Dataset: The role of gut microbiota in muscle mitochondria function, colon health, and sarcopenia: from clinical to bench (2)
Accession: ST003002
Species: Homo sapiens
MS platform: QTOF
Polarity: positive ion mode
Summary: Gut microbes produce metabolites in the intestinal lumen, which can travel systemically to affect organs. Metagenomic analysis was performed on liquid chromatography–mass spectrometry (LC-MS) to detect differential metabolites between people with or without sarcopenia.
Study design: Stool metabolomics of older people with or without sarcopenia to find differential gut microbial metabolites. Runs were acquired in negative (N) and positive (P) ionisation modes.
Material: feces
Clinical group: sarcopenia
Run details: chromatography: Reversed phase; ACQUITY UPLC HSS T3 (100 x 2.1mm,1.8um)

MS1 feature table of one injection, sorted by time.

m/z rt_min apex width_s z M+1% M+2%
311.160 1.73 5.0e2 4 - - -
255.170 1.73 3.9e2 2 - - -
61.527 1.73 2.9e2 4 - - -
126.999 1.73 2.4e2 3 - - -
276.107 1.74 5.1e2 5 - - -
87.925 1.74 3.2e2 8 - - -
319.136 1.75 1.4e3 4 - - -
99.980 1.75 1.0e3 124 - - -
143.118 1.75 5.3e2 5 - - -
122.096 1.75 4.1e2 5 - - -
212.024 1.75 3.0e2 3 - - -
136.040 1.75 2.7e2 3 - - -
431.180 1.75 5.7e2 6 - - -
170.003 1.75 4.8e2 3 - - -
170.081 1.75 4.0e2 12 - - -
151.060 1.75 3.8e2 6 - - -
147.048 1.75 3.2e2 2 - - -
127.074 1.75 3.1e2 2 - - -
127.956 1.75 2.8e2 2 - - -
250.094 1.76 6.2e2 3 - - -
71.953 1.76 5.0e2 101 - - -
141.006 1.76 3.5e2 14 - - -
215.139 1.76 3.3e2 4 - - -
168.065 1.77 6.9e2 4 - - -
223.144 1.77 6.2e2 5 - - -
209.078 1.77 5.9e2 3 - - -
209.128 1.77 5.7e2 5 - - -
345.286 1.78 5.1e2 2 - - -
114.092 1.79 1.4e3 4 - - -
195.146 1.79 6.2e2 4 - - -
279.169 1.80 3.2e2 3 - - -
267.028 1.80 1.2e3 4 - - -
248.076 1.80 7.0e2 4 - - -
279.018 1.80 6.5e2 4 - - -
119.073 1.80 6.2e2 3 - - -
71.086 1.80 5.8e2 5 - - -
69.070 1.80 4.7e2 12 - - -
302.001 1.80 4.6e2 3 - - -
245.059 1.80 3.0e2 2 - - -
175.008 1.81 1.4e3 4 - - -
210.050 1.81 1.3e3 4 - - -
105.045 1.81 1.0e3 4 - - -
188.068 1.81 6.7e2 3 - - -
286.035 1.81 6.6e2 4 - - -
289.010 1.81 3.8e2 3 - - -
137.063 1.81 3.8e2 3 - - -
251.139 1.82 1.2e3 10 - - -
236.128 1.82 8.4e2 4 - - -
280.026 1.82 7.2e2 4 - - -
780.295 1.82 5.2e2 2 - - -
444.097 1.82 4.9e2 2 - - -
215.138 1.82 3.3e2 5 - - -
187.964 1.82 3.1e2 3 - - -
267.134 1.83 6.8e2 6 - - -
100.974 1.83 3.0e2 9 - - -
247.109 1.84 2.9e2 4 - - -
390.654 1.84 2.8e2 4 - - -
282.119 1.85 5.4e2 3 - - -
142.123 1.85 2.8e2 6 - - -
259.108 1.85 7.8e2 6 - - -
151.061 1.85 3.6e2 2 - - -
84.045 1.85 2.8e2 3 - - -
167.056 1.86 1.4e3 3 - - -
188.128 1.86 5.6e2 3 - - -
153.979 1.86 4.6e2 33 - - -
243.134 1.87 9.5e2 5 - - -
265.079 1.87 7.4e2 3 - - -
164.997 1.87 4.3e2 2 - - -
205.137 1.87 3.5e2 2 - - -
331.950 1.88 4.7e2 68 - - -
142.954 1.88 4.0e2 26 - - -
203.139 1.89 1.1e3 5 - - -
261.144 1.89 1.0e3 5 - - -
138.066 1.89 6.2e2 6 - - -
115.953 1.89 4.3e2 56 - - -
81.034 1.89 4.2e2 3 - - -
141.006 1.89 3.9e2 24 - - -
95.061 1.89 1.5e3 5 - - -
231.084 1.89 1.4e3 5 - - -
102.969 1.89 9.3e2 105 - - -
112.087 1.89 8.7e2 5 - - -
328.175 1.89 5.3e2 4 - - -
132.958 1.89 4.5e2 60 - - -
189.992 1.89 4.2e2 4 - - -
272.937 1.89 4.1e2 65 - - -
203.059 1.89 3.6e2 3 - - -
186.034 1.89 3.2e2 7 - - -
290.113 1.90 1.1e3 6 - - -
154.050 1.90 1.0e3 5 - - -
158.118 1.90 7.3e2 3 - - -
265.117 1.90 3.3e2 6 - - -
281.150 1.91 7.7e2 4 - - -
249.126 1.91 5.8e2 4 - - -
112.112 1.91 5.6e2 3 - - -
231.133 1.91 5.3e2 3 - - -
253.116 1.91 4.4e2 5 - - -
87.044 1.91 3.5e2 3 - - -
240.100 1.91 3.4e2 3 - - -
127.956 1.91 3.0e2 10 - - -
229.154 1.92 1.1e3 4 - - -
266.107 1.92 4.3e2 3 - - -
83.060 1.92 3.5e2 3 - - -
127.074 1.92 3.3e2 2 - - -
190.988 1.92 3.1e2 7 - - -
290.171 1.93 9.1e2 4 - - -
150.067 1.93 7.2e2 3 - - -
125.026 1.93 5.1e2 109 - - -
279.135 1.93 3.4e2 5 - - -
108.962 1.93 2.8e2 4 - - -
258.217 1.94 9.8e2 4 - - -
254.110 1.94 8.4e2 4 - - -
180.063 1.94 8.2e2 19 - - -
238.118 1.94 6.5e2 3 - - -
69.994 1.94 6.0e2 64 - - -
173.129 1.94 3.3e2 3 - - -
393.173 1.94 8.1e2 15 - - -
237.123 1.94 5.7e2 4 - - -
98.962 1.95 5.7e2 3 - - -
214.016 1.95 4.0e2 3 - - -
273.029 1.96 1.0e3 4 - - -
82.065 1.96 7.0e2 3 - - -
390.652 1.96 6.6e2 8 - - -
252.122 1.96 5.8e2 3 - - -
199.144 1.96 5.7e2 2 - - -
177.948 1.96 4.9e2 99 - - -
187.977 1.96 4.4e2 4 - - -
182.066 1.96 4.3e2 2 - - -
201.019 1.96 3.5e2 2 - - -
229.003 1.96 3.4e2 3 - - -
213.008 1.96 3.0e2 3 - - -
70.943 1.96 3.0e2 5 - - -
168.983 1.96 2.4e2 4 - - -
112.991 1.97 7.8e2 4 - - -
112.076 1.97 6.6e2 13 - - -
282.192 1.97 5.8e2 3 - - -
173.012 1.97 4.0e2 3 - - -
244.201 1.97 3.4e2 3 - - -
311.110 1.98 8.2e2 3 - - -
69.516 1.98 5.7e2 10 - - -
128.951 1.98 3.6e2 11 - - -
341.121 1.99 6.0e2 4 - - -
152.071 1.99 4.5e2 3 - - -
107.967 1.99 3.5e2 21 - - -
260.160 1.99 3.1e2 2 - - -
283.165 1.99 5.1e2 4 - - -
159.992 1.99 4.8e2 127 - - -
111.044 1.99 3.3e2 5 - - -
84.045 1.99 2.9e2 5 - - -
169.084 2.00 5.8e2 9 - - -
279.133 2.00 5.3e2 6 - - -
96.962 2.00 4.5e2 10 - - -
197.079 2.00 3.7e2 2 - - -
101.007 2.00 3.3e2 19 - - -
317.182 2.00 2.8e2 2 - - -
480.187 2.01 1.5e3 4 1 44 -
142.123 2.01 1.2e3 4 - - -
136.922 2.01 4.7e2 70 - - -
190.988 2.01 3.3e2 7 - - -
156.113 2.01 2.7e2 2 - - -
86.061 2.02 5.3e2 5 - - -
158.020 2.02 2.9e2 7 - - -
267.170 2.03 6.5e2 4 - - -
142.086 2.03 6.5e2 4 - - -
118.086 2.03 6.0e2 3 - - -
170.996 2.03 5.9e2 4 - - -
89.060 2.03 3.5e2 2 - - -
186.124 2.04 6.7e2 3 - - -
61.527 2.04 3.6e2 5 - - -
401.189 2.04 5.0e2 2 - - -
243.134 2.04 3.1e2 5 - - -
184.096 2.05 8.9e2 3 - - -
232.096 2.05 6.8e2 5 - - -
223.144 2.05 6.4e2 10 - - -
129.537 2.05 5.7e2 2 - - -
333.050 2.05 5.6e2 3 - - -
122.965 2.05 5.3e2 57 - - -
78.023 2.05 3.9e2 19 - - -
70.943 2.05 2.8e2 6 - - -
90.056 2.06 1.1e3 3 - - -
461.210 2.06 9.8e2 2 - - -
196.097 2.06 7.1e2 5 - - -
104.108 2.06 5.2e2 5 - - -
168.100 2.06 4.7e2 2 - - -
113.060 2.06 4.3e2 9 - - -
237.160 2.06 4.1e2 2 - - -
167.056 2.06 3.8e2 2 - - -
203.176 2.07 3.8e2 2 - - -
91.015 2.08 3.8e2 33 - - -
359.265 2.08 3.1e2 4 - - -
80.025 2.08 2.7e2 4 - - -
224.089 2.09 4.4e2 2 - - -
154.134 2.09 5.1e2 6 - - -
269.185 2.09 4.8e2 2 - - -
199.095 2.09 4.6e2 19 - - -
230.139 2.09 4.1e2 2 - - -
319.132 2.10 1.0e3 5 - - -
173.129 2.10 6.3e2 4 - - -
293.185 2.10 4.8e2 3 - - -
144.102 2.10 4.2e2 10 - - -
137.061 2.10 3.7e2 4 - - -
239.088 2.10 2.9e2 13 - - -
229.154 2.11 1.4e3 5 - - -
187.064 2.11 1.3e3 111 - - -
253.117 2.11 4.8e2 5 - - -
157.084 2.11 4.2e2 2 - - -
181.086 2.11 4.0e2 14 - - -
155.070 2.11 3.8e2 10 - - -
197.079 2.11 3.6e2 18 - - -
254.103 2.12 5.2e2 3 - - -
141.091 2.13 3.4e2 4 - - -
87.044 2.13 2.8e2 8 - - -
338.967 2.13 2.7e2 5 - - -
309.037 2.14 5.1e2 2 - - -
467.208 2.14 3.8e2 12 - - -
306.118 2.14 3.7e2 2 - - -
243.086 2.14 6.1e2 3 - - -
253.071 2.14 6.0e2 3 - - -
311.073 2.14 6.0e2 3 - - -
85.029 2.14 4.4e2 4 - - -
211.095 2.14 4.2e2 7 - - -
81.033 2.14 4.1e2 20 - - -
127.075 2.14 4.1e2 25 - - -
96.962 2.14 3.5e2 13 - - -
259.940 2.14 3.4e2 4 - - -
74.932 2.14 2.8e2 11 - - -
136.062 2.14 2.3e2 7 - - -
127.039 2.15 7.2e2 9 - - -
247.165 2.15 5.1e2 2 - - -
98.962 2.15 4.8e2 4 - - -
225.123 2.16 5.2e2 6 - - -
261.180 2.17 3.6e2 3 - - -
283.165 2.18 1.4e3 4 - - -
253.152 2.18 1.3e3 3 - - -
224.128 2.18 1.1e3 4 - - -
406.237 2.18 5.9e2 2 - - -
238.071 2.18 4.8e2 5 - - -
251.139 2.18 4.5e2 8 - - -
165.054 2.19 5.1e2 5 - - -
352.222 2.19 4.3e2 2 - - -
317.113 2.19 3.5e2 4 - - -
207.113 2.19 3.4e2 2 - - -
102.091 2.19 2.9e2 2 - - -
128.951 2.19 2.8e2 5 - - -
193.084 2.19 3.5e2 5 - - -
158.019 2.19 2.6e2 5 - - -
320.160 2.20 4.4e2 3 - - -
304.186 2.20 3.1e2 3 - - -
126.999 2.20 2.6e2 7 - - -
225.073 2.21 9.4e2 3 - - -
284.196 2.21 6.3e2 4 - - -
223.144 2.21 5.1e2 2 - - -
183.102 2.21 3.9e2 7 - - -
118.086 2.21 3.5e2 4 - - -
155.070 2.21 2.8e2 4 - - -
111.044 2.22 1.5e3 4 - - -
112.087 2.22 1.4e3 4 - - -
219.113 2.22 8.7e2 3 - - -
194.038 2.22 6.9e2 6 - - -
83.050 2.22 4.4e2 5 - - -
310.172 2.22 2.8e2 2 - - -
288.191 2.23 6.1e2 3 - - -
176.107 2.23 4.6e2 2 - - -
254.150 2.24 5.2e2 2 - - -
249.123 2.24 4.5e2 6 - - -
103.054 2.24 3.6e2 2 - - -
245.088 2.24 1.5e3 3 - - -
170.056 2.24 1.0e3 3 - - -
267.070 2.24 8.1e2 2 - - -
222.084 2.24 5.9e2 3 - - -
107.049 2.24 3.8e2 3 - - -
201.102 2.25 7.9e2 18 - - -
157.084 2.25 5.5e2 2 - - -
131.118 2.25 4.5e2 2 - - -
69.516 2.25 4.0e2 4 - - -
61.527 2.25 3.1e2 3 - - -
207.110 2.26 1.4e3 3 - - -
143.118 2.26 7.4e2 2 - - -
150.077 2.26 6.0e2 2 - - -
230.139 2.26 5.7e2 2 - - -
114.092 2.26 3.9e2 2 - - -
302.207 2.26 3.5e2 3 - - -
201.046 2.26 3.0e2 3 - - -
162.055 2.27 6.0e2 4 - - -
208.060 2.27 4.3e2 3 - - -
359.301 2.28 4.1e2 2 - - -
215.990 2.28 2.6e2 4 - - -
395.262 2.29 1.5e3 2 - - -
285.112 2.29 5.1e2 2 - - -
69.070 2.29 4.3e2 3 - - -
56.966 2.29 3.4e2 35 - - -
259.201 2.30 9.3e2 3 - - -
259.176 2.30 5.2e2 3 - - -
191.023 2.30 4.6e2 117 - - -
272.233 2.30 4.4e2 2 - - -
192.066 2.31 5.8e2 2 - - -
253.127 2.31 5.5e2 2 - - -
122.096 2.31 3.3e2 3 - - -
195.101 2.31 2.8e2 4 - - -
223.093 2.32 6.9e2 3 - - -
453.306 2.33 4.3e2 2 - - -
266.124 2.34 1.2e3 3 - - -
187.180 2.34 9.8e2 3 - - -
179.070 2.34 5.5e2 3 - - -
111.984 2.34 3.6e2 22 - - -
94.041 2.34 7.3e2 12 - - -
289.152 2.34 7.3e2 2 - - -
266.163 2.35 5.8e2 3 - - -
312.155 2.36 1.3e3 3 - - -
191.089 2.36 1.1e3 4 - - -
308.096 2.36 4.3e2 2 - - -
193.084 2.36 3.7e2 4 - - -
287.197 2.37 4.4e2 2 - - -
425.191 2.37 4.4e2 5 - - -
132.081 2.37 3.6e2 3 - - -
146.060 2.38 8.7e2 3 - - -
130.065 2.38 5.4e2 3 - - -
144.081 2.38 4.9e2 4 - - -
133.086 2.39 5.8e2 2 - - -
89.060 2.39 5.1e2 2 - - -
159.092 2.39 5.0e2 2 - - -
195.064 2.39 3.2e2 5 - - -
335.134 2.39 1.2e3 5 - - -
254.139 2.39 7.2e2 4 - - -
68.050 2.39 3.8e2 3 - - -
227.080 2.39 3.4e2 2 - - -
185.012 2.40 7.6e2 3 - - -
272.140 2.40 6.5e2 3 - - -
312.132 2.41 3.5e2 2 - - -
91.055 2.42 3.9e2 8 - - -
119.073 2.43 6.6e2 2 - - -
118.066 2.43 5.4e2 5 - - -
83.060 2.43 5.2e2 6 - - -
222.087 2.43 3.4e2 2 - - -
293.186 2.43 4.7e2 2 - - -
166.087 2.43 4.1e2 3 - - -
141.006 2.43 3.5e2 7 - - -
74.932 2.43 2.7e2 4 - - -
281.149 2.44 9.2e2 3 - - -
211.074 2.44 8.7e2 3 - - -
213.043 2.44 3.5e2 2 - - -
70.065 2.44 2.8e2 4 - - -
101.008 2.44 2.3e2 4 - - -
223.094 2.45 3.0e2 3 - - -
143.020 2.45 2.8e2 8 - - -
309.037 2.46 1.5e3 2 - - -
126.067 2.46 1.1e3 2 - - -
297.181 2.46 8.8e2 3 - - -
263.139 2.46 6.8e2 4 - - -
253.070 2.46 4.6e2 2 - - -
243.087 2.46 3.9e2 2 - - -
338.967 2.46 3.1e2 16 - - -
182.092 2.47 1.1e3 2 - - -
268.126 2.47 5.0e2 2 - - -
181.072 2.47 4.3e2 2 - - -
231.120 2.48 1.3e3 3 - - -
249.123 2.48 8.9e2 3 - - -
345.130 2.48 8.0e2 3 - - -
144.048 2.48 7.4e2 2 - - -
142.976 2.48 1.3e3 128 - - -
68.995 2.48 7.3e2 63 - - -
186.058 2.48 4.4e2 2 - - -
103.123 2.49 9.6e2 4 - - -
69.070 2.49 3.0e2 4 - - -
323.196 2.50 8.8e2 3 - - -
209.163 2.50 5.6e2 3 - - -
281.186 2.51 1.0e3 3 - - -
294.127 2.52 1.4e3 4 - - -
466.160 2.52 4.4e2 3 - - -
178.133 2.52 4.3e2 5 - - -
303.171 2.52 3.3e2 2 - - -
165.131 2.52 3.0e2 6 - - -
174.113 2.53 9.0e2 3 - - -
258.218 2.53 8.8e2 3 - - -
69.516 2.53 2.6e2 2 - - -
196.095 2.53 9.9e2 3 - - -
272.232 2.53 3.8e2 2 - - -
142.123 2.54 5.4e2 3 - - -
107.086 2.54 2.8e2 4 - - -
262.986 2.55 8.2e2 3 - - -
104.108 2.55 6.4e2 2 - - -
182.116 2.55 5.3e2 2 - - -
230.129 2.55 4.3e2 3 - - -
239.089 2.55 3.9e2 8 - - -
295.165 2.56 9.8e2 4 - - -
190.050 2.56 6.9e2 4 - - -
211.095 2.57 1.0e3 36 - - -
149.060 2.57 7.1e2 3 - - -
123.044 2.57 5.5e2 3 - - -
139.075 2.57 5.4e2 26 - - -
295.116 2.57 5.2e2 4 - - -
181.086 2.57 4.1e2 29 - - -
325.059 2.57 3.9e2 2 - - -
79.055 2.57 3.9e2 3 - - -
85.065 2.57 3.4e2 10 - - -
56.966 2.57 3.2e2 3 - - -
453.234 2.57 2.7e2 4 - - -
120.081 2.58 4.4e2 7 - - -
314.207 2.58 3.2e2 2 - - -
227.090 2.58 2.9e2 2 - - -
255.122 2.58 5.1e2 47 - - -
